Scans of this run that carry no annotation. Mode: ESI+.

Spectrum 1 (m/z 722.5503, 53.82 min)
(364.2528, 3), (685.4348, 100), (686.4416, 31), (687.4137, 4), (687.4464, 4), (719.5739, 3), (720.5448, 4)

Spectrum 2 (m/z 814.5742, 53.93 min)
(135.1010, 4), (146.9819, 9), (148.0934, 4), (150.1276, 100), (151.1316, 19), (184.0703, 40), (265.2667, 5), (605.5266, 9), (609.5375, 6), (746.5272, 5), (755.4836, 4), (757.5270, 6), (810.5947, 16), (810.6129, 19), (811.6014, 16), (812.5356, 7), (812.6285, 7), (812.7088, 6)

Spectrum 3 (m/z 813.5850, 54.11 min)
(135.1022, 13), (146.9768, 9), (150.1264, 100), (151.1300, 20), (184.0729, 32), (185.0751, 5), (207.9971, 5), (603.5388, 5), (605.5526, 5), (627.5387, 5), (743.5758, 6), (743.6208, 8), (747.5095, 5), (809.5694, 8), (809.6165, 6), (810.4849, 8), (810.5884, 19), (811.6103, 16)

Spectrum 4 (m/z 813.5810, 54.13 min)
(135.1004, 9), (146.9820, 5), (150.1260, 100), (151.1277, 20), (175.1276, 5), (184.0741, 26), (226.9857, 6), (270.9775, 5), (605.5305, 5), (628.5398, 8), (675.5060, 7), (780.5547, 6), (809.5884, 10), (810.5106, 7), (810.6020, 15), (811.5019, 5), (811.5976, 18), (811.6586, 11)

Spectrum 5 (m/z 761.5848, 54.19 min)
(105.0717, 6), (146.9845, 4), (167.9837, 8), (184.0740, 100), (185.0732, 18), (186.0786, 7), (226.9468, 4), (725.5563, 6), (729.4702, 4), (730.4712, 5), (757.5384, 5), (758.5722, 21), (758.6806, 4), (759.5652, 20), (761.5773, 12)

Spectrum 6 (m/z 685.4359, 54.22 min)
(226.9524, 1), (319.2224, 1), (327.2328, 1), (615.4921, 1), (617.4958, 1), (617.5256, 1), (619.4332, 1), (632.2592, 1), (671.6072, 1), (683.2255, 3), (683.3014, 1), (683.3822, 1), (683.4167, 1), (685.4387, 100)

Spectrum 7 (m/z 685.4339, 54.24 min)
(153.0026, 1), (244.1601, 1), (317.2141, 1), (327.2249, 1), (362.9351, 1), (419.3813, 1), (504.1826, 1), (617.5126, 1), (618.4928, 1), (637.2033, 1), (638.2082, 1), (678.5595, 1), (682.9405, 1), (683.1140, 2), (683.2611, 1), (683.4151, 1), (683.4902, 1), (685.4373, 100)

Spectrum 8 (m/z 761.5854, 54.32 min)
(120.9568, 8), (146.9782, 18), (147.0001, 9), (184.0734, 100), (185.0736, 7), (186.0769, 7), (226.9514, 7), (239.2402, 5), (327.2287, 6), (503.3458, 8), (552.5135, 8), (729.9849, 6), (757.5411, 17), (758.5701, 24), (759.5634, 43)

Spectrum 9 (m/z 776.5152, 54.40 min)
(116.8796, 12), (146.9829, 71), (148.9937, 12), (184.0781, 18), (239.2338, 15), (240.2369, 11), (263.2397, 18), (465.2382, 15), (575.5084, 42), (576.4931, 21), (597.4841, 100), (598.5018, 15), (721.4893, 51), (722.5057, 20), (773.6188, 11), (774.5322, 35), (774.6335, 25), (776.5070, 11)

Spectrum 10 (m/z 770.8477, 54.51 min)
(146.9811, 10), (158.9632, 15), (184.0802, 8), (185.9951, 8), (226.9512, 100), (307.2961, 7), (327.2267, 13), (328.2319, 7), (362.9221, 18), (430.9225, 8), (498.9087, 21), (567.8929, 10), (576.4749, 7), (634.8795, 18), (711.5287, 6), (732.5142, 7), (768.4858, 7), (768.5664, 13)

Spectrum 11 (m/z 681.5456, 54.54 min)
(158.9642, 100), (226.9520, 93), (327.2238, 96), (681.5482, 38)

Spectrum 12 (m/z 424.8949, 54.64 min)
(140.9407, 20), (158.9540, 12), (170.9540, 25), (186.9552, 16), (198.9695, 11), (214.9522, 100), (218.9387, 11), (232.9652, 32), (233.9669, 12), (258.8758, 12), (295.2311, 10), (296.9250, 19), (314.9367, 15), (343.2509, 36), (344.9310, 61), (362.9467, 65), (363.9428, 11), (380.9641, 20)

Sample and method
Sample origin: Homo sapiens
Instrument: maXis
Study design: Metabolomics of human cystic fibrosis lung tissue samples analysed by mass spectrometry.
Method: maXis instrument
Material: lung tissue
Clinical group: cystic fibrosis
Dataset: CysticFibrosis LungTissue
